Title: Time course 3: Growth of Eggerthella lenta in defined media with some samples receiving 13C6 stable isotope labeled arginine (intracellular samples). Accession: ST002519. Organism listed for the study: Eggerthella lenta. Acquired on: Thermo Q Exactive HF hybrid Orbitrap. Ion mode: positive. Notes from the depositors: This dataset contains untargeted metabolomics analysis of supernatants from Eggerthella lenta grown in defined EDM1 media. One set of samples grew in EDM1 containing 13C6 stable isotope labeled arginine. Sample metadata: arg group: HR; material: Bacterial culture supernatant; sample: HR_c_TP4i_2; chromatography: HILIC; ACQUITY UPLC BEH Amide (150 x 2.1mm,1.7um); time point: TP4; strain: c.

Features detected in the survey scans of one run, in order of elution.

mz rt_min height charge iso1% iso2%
182.9763 3.03 1.5e5 - - -
146.1177 3.03 1.0e5 - - -
196.1526 3.03 7.9e4 - - -
183.0309 3.05 5.8e4 - - -
138.0843 3.06 6.5e4 - - -
141.1024 3.07 4.0e4 - - -
214.0293 3.09 1.9e5 - - -
141.9896 3.09 6.2e4 - - -
214.1294 3.09 4.7e4 - - -
230.2475 3.09 4.7e4 - - -
99.0138 3.09 6.2e4 - - -
449.8145 3.09 5.3e4 - - -
212.1650 3.09 4.9e4 - - -
214.1158 3.10 1.2e5 - - -
300.1995 3.10 1.0e5 2 51 -
215.1052 3.10 9.6e4 - - -
214.0535 3.10 7.0e4 - - -
343.2121 3.10 4.2e4 - - -
99.9693 3.11 6.3e4 - - -
599.3905 3.11 4.2e4 - - -
197.1681 3.12 9.2e4 - - -
140.9667 3.12 5.5e4 - - -
231.1302 3.12 5.5e4 - - -
194.1591 3.12 4.7e4 - - -
143.1181 3.12 4.2e4 - - -
258.8861 3.12 3.9e4 - - -
214.0706 3.13 2.8e5 - - -
432.2383 3.13 4.8e4 - - -
141.9695 3.13 4.5e4 - - -
214.1485 3.14 2.9e5 - - -
118.1228 3.15 2.1e5 - - -
138.0957 3.15 1.8e5 - - -
138.0990 3.15 9.5e4 - - -
272.1858 3.15 8.7e4 - - -
240.2328 3.15 7.7e4 - - -
80.0496 3.15 4.0e4 - - -
196.1805 3.16 2.2e5 - - -
192.1600 3.16 1.4e5 - - -
182.9721 3.16 8.6e4 - - -
202.0902 3.16 6.4e4 - - -
197.0015 3.16 5.9e4 - - -
140.9667 3.16 5.9e4 - - -
407.8235 3.16 5.4e4 - - -
214.0335 3.17 2.9e5 - - -
83.0605 3.17 1.6e5 - - -
196.1199 3.17 7.4e4 - - -
182.9403 3.17 5.5e4 - - -
110.5219 3.17 5.2e4 - - -
404.3007 3.17 4.2e4 - - -
213.9753 3.17 4.1e4 - - -
60.0640 3.18 4.1e4 - - -
99.0136 3.20 5.1e4 - - -
176.0741 3.21 1.5e5 - - -
214.0365 3.21 1.0e5 - - -
141.9900 3.21 6.8e4 - - -
217.0980 3.21 5.9e4 - - -
74.1082 3.21 4.7e4 - - -
218.0912 3.21 4.6e4 - - -
230.2477 3.21 4.5e4 - - -
437.7968 3.21 4.3e4 - - -
187.1441 3.22 2.4e5 - - -
214.1446 3.22 2.3e5 - - -
141.9523 3.22 1.8e5 - - -
182.9760 3.22 1.7e5 - - -
74.0940 3.22 9.7e4 - - -
214.0453 3.22 5.6e4 - - -
214.2039 3.22 4.8e4 - - -
434.8222 3.22 4.1e4 - - -
196.2186 3.23 6.1e4 - - -
106.0500 3.23 4.6e4 - - -
214.0496 3.23 4.5e4 - - -
139.0886 3.24 8.0e4 - - -
233.1219 3.24 5.5e4 - - -
140.9666 3.24 4.1e4 - - -
160.1334 3.26 3.6e5 1 9 -
139.0978 3.26 5.2e4 - - -
88.0216 3.26 4.1e4 - - -
227.2197 3.26 3.9e4 - - -
90.0550 3.27 2.2e5 - - -
208.1542 3.27 1.5e5 - - -
198.1962 3.27 7.7e4 - - -
196.1206 3.27 6.6e4 - - -
276.8973 3.27 5.5e4 - - -
169.1702 3.27 4.8e4 - - -
184.1696 3.27 4.8e4 - - -
260.2589 3.27 4.6e4 - - -
366.7982 3.27 4.1e4 - - -
176.9598 3.27 4.0e4 - - -
198.1769 3.28 2.8e5 - - -
170.0814 3.28 2.3e5 - - -
220.1183 3.28 8.8e4 - - -
214.0535 3.28 7.8e4 - - -
260.1512 3.28 4.2e4 - - -
214.1226 3.29 8.2e4 - - -
245.0962 3.33 1.8e5 - - -
214.0605 3.33 9.6e4 - - -
154.1228 3.33 4.8e4 - - -
336.3117 3.33 4.5e4 - - -
197.1683 3.34 1.2e5 - - -
217.0980 3.34 6.2e4 - - -
196.1615 3.35 2.5e5 - - -
214.9731 3.35 1.4e5 - - -
196.1202 3.35 7.1e4 - - -
206.0670 3.35 4.0e4 - - -
92.0370 3.36 5.0e5 - - -
237.0061 3.36 4.0e5 - - -
198.1770 3.36 2.6e5 - - -
196.1802 3.36 2.4e5 - - -
213.2122 3.36 1.4e5 - - -
214.1199 3.36 1.2e5 - - -
184.9894 3.36 9.1e4 - - -
130.0653 3.36 8.1e4 - - -
118.0677 3.36 5.9e4 - - -
99.0138 3.36 5.8e4 - - -
182.9687 3.36 4.9e4 - - -
99.9692 3.36 4.8e4 - - -
230.2477 3.36 4.6e4 - - -
377.9572 3.37 7.6e4 - - -
214.1259 3.37 6.6e4 - - -
482.8613 3.37 5.2e4 - - -
214.0536 3.39 7.6e4 - - -
233.1219 3.39 4.5e4 - - -
184.5400 3.40 4.0e4 - - -
196.1542 3.41 8.2e4 - - -
140.9666 3.41 4.3e4 - - -
108.5176 3.42 5.8e4 - - -
141.9697 3.42 5.2e4 - - -
231.1030 3.42 4.5e4 - - -
182.9767 3.43 1.6e5 - - -
214.0468 3.43 5.6e4 - - -
183.0315 3.43 5.2e4 - - -
74.1082 3.43 4.3e4 - - -
214.1158 3.44 1.3e5 - - -
200.1643 3.45 1.0e5 - - -
112.1122 3.45 9.7e4 - - -
144.9889 3.45 7.2e4 - - -
405.8246 3.45 6.2e4 - - -
244.2634 3.45 5.3e4 - - -
214.1364 3.45 4.9e4 - - -
142.1593 3.45 4.8e4 - - -
449.8146 3.45 4.3e4 - - -
214.1485 3.46 2.7e5 1 13 -
198.1769 3.46 2.4e5 - - -
304.2849 3.46 4.3e4 - - -
300.1993 3.47 2.4e5 2 44 -
214.0638 3.47 1.2e5 - - -
197.1684 3.47 9.5e4 - - -
214.2050 3.47 4.5e4 - - -
599.3907 3.48 6.3e4 - - -
260.1512 3.48 5.0e4 - - -
72.0810 3.49 6.4e5 - - -
183.9854 3.49 8.7e4 - - -
233.1219 3.49 5.0e4 - - -
214.0328 3.50 2.7e5 - - -
144.9873 3.50 9.8e4 - - -
183.0008 3.50 4.9e4 - - -
214.0572 3.51 8.0e4 - - -
197.1683 3.53 1.1e5 - - -
218.0913 3.53 4.2e4 - - -
214.1456 3.54 2.5e5 - - -
196.1783 3.54 2.1e5 - - -
215.1046 3.54 8.9e4 - - -
198.1961 3.54 7.4e4 - - -
140.1436 3.54 6.0e4 - - -
274.2016 3.54 4.6e4 - - -
159.1211 3.56 1.9e5 - - -
198.1952 3.56 7.7e4 - - -
217.0980 3.56 6.2e4 - - -
99.9693 3.56 4.2e4 - - -
141.9526 3.57 1.6e5 - - -
228.0083 3.57 4.9e4 - - -
432.8231 3.57 4.7e4 - - -
99.0138 3.57 5.0e4 - - -
223.0544 3.57 4.2e4 - - -
158.0196 3.57 4.1e4 - - -
75.0999 3.58 5.0e5 - - -
214.0308 3.58 2.7e5 - - -
214.1281 3.58 7.0e4 - - -
214.1226 3.58 6.9e4 - - -
196.1873 3.58 6.8e4 - - -
141.9695 3.59 4.8e4 - - -
183.0014 3.59 4.2e4 - - -
200.0747 3.59 4.0e4 - - -
99.0135 3.60 6.4e4 - - -
214.1496 3.61 2.3e5 - - -
435.8202 3.61 5.1e4 - - -
183.0324 3.61 4.6e4 - - -
88.1122 3.62 7.2e5 1 6 -
198.1769 3.62 2.7e5 - - -
196.1594 3.62 2.4e5 - - -
182.9758 3.62 1.7e5 - - -
115.9643 3.62 9.0e4 - - -
144.9753 3.62 5.9e4 - - -
260.2589 3.62 4.2e4 - - -
313.1437 3.62 4.2e4 - - -
182.9979 3.63 6.4e4 - - -
137.1076 3.64 1.2e5 - - -
253.1916 3.64 1.2e5 - - -
196.1837 3.64 1.0e5 - - -
214.9779 3.64 7.7e4 - - -
196.1523 3.64 6.6e4 - - -
355.8769 3.64 4.6e4 - - -
165.1138 3.64 4.1e4 - - -
101.0792 3.65 1.7e5 - - -
99.0137 3.65 5.2e4 - - -
437.7968 3.65 3.9e4 - - -
99.9691 3.68 4.3e4 - - -
231.1302 3.70 5.4e4 - - -
214.1328 3.72 6.8e4 - - -
140.9667 3.72 4.2e4 - - -
198.1769 3.74 2.4e5 - - -
183.9852 3.74 1.1e5 - - -
184.9894 3.74 8.0e4 - - -
196.1522 3.74 6.7e4 - - -
214.0573 3.74 5.8e4 - - -
359.9104 3.75 1.2e5 - - -
196.1180 3.75 6.8e4 - - -
196.2180 3.75 6.1e4 - - -
230.2477 3.75 5.3e4 - - -
182.9694 3.75 4.7e4 - - -
193.1699 3.75 4.2e4 - - -
77.0390 3.76 6.1e5 - - -
213.9801 3.76 3.1e5 - - -
196.1804 3.76 2.6e5 - - -
89.5069 3.76 1.2e5 - - -
96.9611 3.76 9.5e4 - - -
143.0898 3.76 7.2e4 - - -
255.0063 3.77 1.4e5 - - -
144.9889 3.77 6.1e4 - - -
459.8353 3.77 5.8e4 - - -
233.1218 3.77 4.9e4 - - -
231.9906 3.77 4.5e4 - - -
210.1850 3.77 4.3e4 - - -
182.9773 3.78 1.8e5 - - -
118.1173 3.78 5.1e4 - - -
99.0139 3.78 5.1e4 - - -
432.2387 3.78 4.3e4 - - -
119.1199 3.78 4.0e4 - - -
99.9692 3.81 4.5e4 - - -
144.1021 3.82 5.6e5 - - -
198.1770 3.82 2.5e5 - - -
214.1496 3.82 2.4e5 - - -
196.1600 3.82 2.2e5 - - -
182.9758 3.82 1.5e5 - - -
166.0978 3.83 1.4e5 - - -
124.0395 3.83 6.6e4 - - -
141.9285 3.83 5.8e4 - - -
214.0531 3.83 5.3e4 - - -
217.0980 3.83 5.0e4 - - -
80.0496 3.83 4.1e4 - - -
198.1958 3.83 8.3e4 - - -
320.2797 3.83 5.9e4 - - -
118.1271 3.83 4.5e4 - - -
214.2049 3.83 4.2e4 - - -
193.1056 3.83 4.2e4 - - -
243.2075 3.84 1.0e5 - - -
99.0137 3.84 5.4e4 - - -
78.0422 3.84 4.8e4 - - -
277.8605 3.84 4.7e4 - - -
225.2048 3.84 4.1e4 - - -
214.1452 3.85 2.9e5 - - -
196.1512 3.85 6.3e4 - - -
183.0310 3.85 5.7e4 - - -
178.0355 3.85 4.2e4 - - -
141.9523 3.87 1.5e5 - - -
140.9667 3.87 4.1e4 - - -
60.0446 3.88 5.2e5 - - -
196.1615 3.89 2.4e5 - - -
160.1334 3.89 1.4e5 - - -
215.1050 3.89 8.5e4 - - -
233.1220 3.89 5.9e4 - - -
214.0447 3.89 5.4e4 - - -
198.1769 3.90 2.8e5 - - -
214.0638 3.90 1.2e5 - - -
196.1871 3.90 8.6e4 - - -
144.9886 3.90 7.3e4 - - -
338.3419 3.90 7.0e4 - - -
196.2183 3.90 6.8e4 - - -
209.9459 3.90 5.1e4 - - -
210.1849 3.90 4.9e4 - - -
183.0014 3.90 4.8e4 - - -
350.3271 3.90 4.4e4 - - -
184.5399 3.90 4.0e4 - - -
214.0536 3.91 1.1e5 - - -
214.1221 3.91 8.1e4 - - -
214.1190 3.92 9.6e4 - - -
449.8148 3.92 6.1e4 - - -
244.8669 3.92 5.7e4 - - -
218.0912 3.92 5.0e4 - - -
123.0918 3.92 4.9e4 - - -
214.0326 3.93 2.9e5 1 13 -
214.1276 3.93 5.5e4 - - -
214.0672 3.94 2.0e5 - - -
214.0568 3.94 8.1e4 - - -
136.0217 3.94 6.6e4 - - -
142.0040 3.95 1.6e5 - - -
214.9775 3.95 9.3e4 - - -
213.2072 3.95 8.4e4 - - -
141.9523 3.96 1.4e5 - - -
96.9610 3.96 9.7e4 - - -
179.1183 3.96 5.5e4 - - -
72.9372 3.97 5.8e5 - - -
196.1596 3.97 2.3e5 - - -
331.9157 3.97 7.2e4 - - -
144.9754 3.97 4.7e4 - - -
214.2044 3.97 4.4e4 - - -
103.9557 3.98 6.8e5 - - -
196.1560 3.98 9.4e4 - - -
162.0585 3.99 2.0e5 - - -
182.1539 3.99 4.1e4 - - -
140.1072 4.00 2.6e5 - - -
408.7879 4.00 7.2e4 - - -
441.7883 4.00 6.4e4 - - -
190.1230 4.00 5.8e4 - - -
223.0543 4.00 5.2e4 - - -
460.2698 4.00 5.1e4 - - -
99.0137 4.00 4.6e4 - - -
304.2847 4.00 4.5e4 - - -
128.1072 4.01 1.8e5 - - -
278.1857 4.02 7.5e4 - - -
108.5176 4.02 6.0e4 - - -
246.2428 4.02 4.0e4 - - -
230.2476 4.03 4.7e4 - - -
336.3115 4.03 4.5e4 - - -
190.1435 4.04 1.0e5 - - -
154.1228 4.04 4.3e4 - - -
140.9666 4.04 4.0e4 - - -
214.0604 4.07 6.7e4 - - -
214.1123 4.09 2.2e5 - - -
214.0335 4.10 2.8e5 - - -
214.0695 4.10 2.6e5 - - -
60.0574 4.10 5.0e4 - - -
74.0939 4.11 1.1e5 - - -
127.0868 4.11 4.1e4 - - -
214.0703 4.12 2.9e5 - - -
215.1051 4.12 1.0e5 - - -
198.1958 4.12 8.8e4 - - -
182.9694 4.12 5.6e4 - - -
197.0014 4.12 5.2e4 - - -
148.1332 4.12 4.1e4 - - -
460.2698 4.12 4.0e4 - - -
196.1614 4.13 2.0e5 - - -
75.0999 4.14 6.7e5 - - -
260.2589 4.14 7.7e4 - - -
176.1438 4.14 4.0e4 - - -
214.1483 4.16 2.9e5 - - -
144.9887 4.16 7.1e4 - - -
74.1079 4.17 6.8e4 - - -
240.1787 4.17 6.5e4 - - -
90.0736 4.21 2.1e5 - - -
227.2196 4.21 4.6e4 - - -
196.1901 4.21 4.1e4 - - -
60.0446 4.22 5.0e5 - - -
239.1757 4.22 4.4e5 - - -
364.8344 4.22 2.0e5 - - -
177.8771 4.22 1.8e5 - - -
259.9306 4.22 1.1e5 - - -
323.8081 4.22 8.6e4 - - -
152.0934 4.22 8.4e4 - - -
321.8101 4.22 7.7e4 - - -
214.0673 4.23 2.2e5 - - -
332.2090 4.23 2.0e5 - - -
60.0640 4.23 1.5e5 - - -
196.1836 4.23 9.0e4 - - -
257.9331 4.23 8.6e4 - - -
75.0936 4.23 7.9e4 - - -
99.0137 4.23 6.4e4 - - -
141.9270 4.23 6.3e4 - - -
260.1511 4.23 5.1e4 - - -
139.9957 4.23 5.0e4 - - -
99.9692 4.23 4.7e4 - - -
214.0313 4.24 2.6e5 1 12 -
175.8793 4.24 1.7e5 - - -
215.1042 4.24 8.6e4 - - -
182.9393 4.24 5.3e4 - - -
135.1018 4.24 4.5e4 - - -
160.1333 4.24 4.4e4 - - -
84.0446 4.24 4.1e4 - - -
362.8364 4.25 2.0e5 1 18 -
214.9101 4.25 4.7e4 - - -
110.5218 4.25 4.7e4 - - -
165.1138 4.25 4.6e4 - - -
176.1286 4.26 1.2e5 - - -
99.0554 4.26 6.9e4 - - -
245.0963 4.26 4.3e4 - - -
214.1503 4.27 2.6e5 - - -
140.9668 4.27 6.8e4 - - -
183.0327 4.27 4.4e4 - - -
256.1758 4.27 4.3e4 - - -
214.1451 4.29 2.7e5 - - -
214.1087 4.30 3.7e5 - - -
78.0422 4.30 5.2e4 - - -
130.0865 4.31 6.5e5 1 7 -
96.9611 4.31 1.6e5 - - -
195.1235 4.31 1.3e5 - - -
146.0813 4.31 1.0e5 - - -
145.1701 4.31 5.5e4 - - -
333.2010 4.31 5.3e4 - - -
233.1219 4.31 5.1e4 - - -
214.1225 4.31 4.7e4 - - -
